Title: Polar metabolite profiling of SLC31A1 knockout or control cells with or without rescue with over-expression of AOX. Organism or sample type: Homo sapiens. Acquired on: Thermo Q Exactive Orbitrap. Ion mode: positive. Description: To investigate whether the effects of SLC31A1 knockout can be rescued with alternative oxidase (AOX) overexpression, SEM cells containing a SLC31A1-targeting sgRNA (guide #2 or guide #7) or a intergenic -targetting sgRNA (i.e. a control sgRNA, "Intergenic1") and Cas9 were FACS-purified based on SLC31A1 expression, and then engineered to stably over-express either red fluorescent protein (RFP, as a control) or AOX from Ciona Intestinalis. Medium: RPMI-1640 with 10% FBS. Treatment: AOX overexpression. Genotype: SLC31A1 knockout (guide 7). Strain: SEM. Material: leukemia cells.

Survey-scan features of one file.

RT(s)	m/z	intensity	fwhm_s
403	440.942	7.1e4	18
403	136.062	5.3e4	12
403	455.032	4.9e4	21
403	162.009	4.4e4	25
403	198.043	4.1e4	13
403	659.038	3.4e4	7
403	518.034	2.9e4	10
404	203.139	3.7e5	19
404	434.934	2.7e5	59
404	224.039	1.2e5	18
404	513.085	1.1e5	24
404	852.881	1.1e5	15
404	222.055	7.5e4	36
404	384.085	7.5e4	110
404	912.006	7.4e4	12
404	444.378	6.6e4	108
404	185.084	4.9e4	21
404	338.088	4.2e4	19
404	208.075	3.6e4	13
406	103.039	3.4e5	31
406	836.906	3.1e5	18
406	206.077	2.1e5	34
406	85.028	1.5e5	52
406	124.024	6.5e4	13
406	176.139	5.5e4	27
406	630.045	5.2e4	15
406	311.037	3.5e4	19
407	120.069	2.1e5	21
407	384.119	1.1e5	7
407	121.063	8.7e4	42
407	120.032	7.0e4	7
407	89.071	4.4e4	31
409	181.029	1.8e5	30
409	310.112	8.7e4	22
409	120.100	8.0e4	24
409	295.053	7.3e4	19
409	353.097	4.7e4	18
410	386.118	3.5e5	22
410	340.113	3.0e5	24
410	297.068	2.9e5	25
410	287.087	2.7e5	19
410	248.094	1.9e5	9
410	227.066	1.6e5	16
410	258.073	1.5e5	22
410	120.062	1.3e5	24
410	357.092	1.2e5	13
410	454.054	1.0e5	19
410	205.118	9.6e4	40
410	216.098	8.7e4	18
410	205.082	8.5e4	19
410	559.995	7.6e4	16
410	353.118	7.5e4	16
410	368.107	6.3e4	18
410	255.061	6.1e4	10
410	432.030	5.0e4	18
410	268.093	4.6e4	13
410	413.140	4.4e4	10
410	521.097	4.3e4	6
412	149.071	3.6e5	27
412	289.103	1.9e5	19
412	331.113	1.7e5	94
412	441.160	1.4e5	24
412	199.071	1.3e5	24
412	299.085	1.2e5	24
412	317.097	1.0e5	18
412	244.093	8.6e4	52
412	412.144	8.3e4	34
412	84.064	7.7e4	73
412	323.087	7.3e4	16
412	384.103	7.0e4	52
412	441.060	6.7e4	18
412	294.118	6.4e4	13
412	721.502	6.0e4	61
412	169.097	6.0e4	27
412	131.060	5.6e4	6
412	510.145	5.5e4	12
412	176.038	5.5e4	15
412	410.128	5.5e4	15
412	246.097	5.4e4	16
413	194.048	2.7e5	21
413	361.123	2.6e5	25
413	371.052	2.6e5	19
413	72.081	2.4e5	15
413	192.050	2.3e5	24
413	436.142	1.8e5	15
413	317.085	1.7e5	19
413	385.086	1.6e5	25
413	305.097	1.5e5	15
413	138.055	1.5e5	70
413	403.085	1.2e5	22
413	187.108	1.1e5	34
413	304.102	1.1e5	24
413	123.097	1.1e5	13
413	277.055	1.1e5	13
413	424.144	1.0e5	10
413	413.081	1.0e5	22
413	412.097	8.8e4	19
413	164.092	8.6e4	24
413	356.108	8.6e4	31
413	328.077	8.1e4	16
413	369.091	8.0e4	18
413	428.139	7.4e4	16
413	306.118	7.3e4	9
413	258.108	6.3e4	34
413	299.075	5.9e4	15
413	252.097	5.6e4	30
413	479.186	5.5e4	10
413	296.086	5.2e4	15
413	293.086	4.8e4	10
413	154.044	4.2e4	47
415	274.080	2.7e5	12
415	325.063	2.4e5	24
415	433.107	2.2e5	33
415	320.077	2.0e5	10
415	306.081	1.5e5	25
415	345.080	1.3e5	84
415	341.096	1.3e5	22
415	121.076	1.1e5	36
415	158.045	8.8e4	27
415	241.082	8.5e4	28
415	328.113	8.1e4	24
415	182.048	8.1e4	19
415	357.139	8.0e4	19
415	288.071	7.9e4	21
415	579.083	7.6e4	18
415	282.083	7.6e4	16
415	312.119	7.3e4	13
415	255.098	6.5e4	12
415	150.055	6.3e4	19
415	186.040	5.9e4	15
415	302.134	5.1e4	18
416	272.088	2.2e5	18
416	339.128	1.9e5	30
416	347.107	1.4e5	27
416	183.062	1.0e5	30
416	297.119	8.9e4	19
416	198.076	5.7e4	52
416	276.118	5.1e4	10
416	197.056	4.5e4	16
416	243.061	4.0e4	12
416	325.102	3.9e4	24
418	119.090	1.4e5	33
418	409.084	1.2e5	25
418	463.088	1.2e5	30
418	217.118	1.1e5	21
418	374.106	7.9e4	9
418	172.024	6.6e4	18
418	375.102	6.2e4	12
418	275.104	5.9e4	31
418	329.060	5.8e4	12
418	473.139	5.6e4	10
418	415.083	5.5e4	19
419	160.133	2.7e5	18
419	156.102	2.5e5	21
419	116.038	2.3e5	21
419	116.105	2.0e5	22
419	272.076	1.4e5	28
419	208.075	8.4e4	16
419	261.144	7.5e4	24
419	361.075	7.4e4	10
419	374.118	6.6e4	27
421	230.186	3.4e5	18
421	116.065	2.3e5	12
421	154.050	1.5e5	48
421	116.062	1.1e5	19
421	214.032	7.3e4	19
421	327.070	6.6e4	21
421	335.107	6.0e4	16
421	420.149	5.2e4	13
421	391.134	4.7e4	10
422	117.068	3.0e5	19
422	302.097	1.9e5	25
422	383.100	1.7e5	27
422	305.134	7.1e4	53
422	150.027	6.8e4	34
422	329.086	5.8e4	24
422	301.102	5.7e4	30
422	160.024	5.2e4	19
422	278.106	4.5e4	12
424	279.058	1.6e5	25
424	175.071	1.1e5	28
424	246.145	1.1e5	21
424	373.074	8.0e4	34
424	315.070	8.0e4	45
424	313.143	7.2e4	60
424	485.070	6.8e4	12
424	121.087	6.5e4	15
424	80.049	4.8e4	19
425	165.114	2.2e5	46
425	372.138	8.0e4	9
425	171.096	6.9e4	22
425	348.100	6.2e4	37
425	200.055	5.5e4	22
425	404.117	4.9e4	10
427	190.107	2.9e5	43
427	113.023	1.3e5	25
427	116.082	8.6e4	16
427	166.050	8.6e4	55
427	545.143	7.0e4	10
427	273.108	6.4e4	60
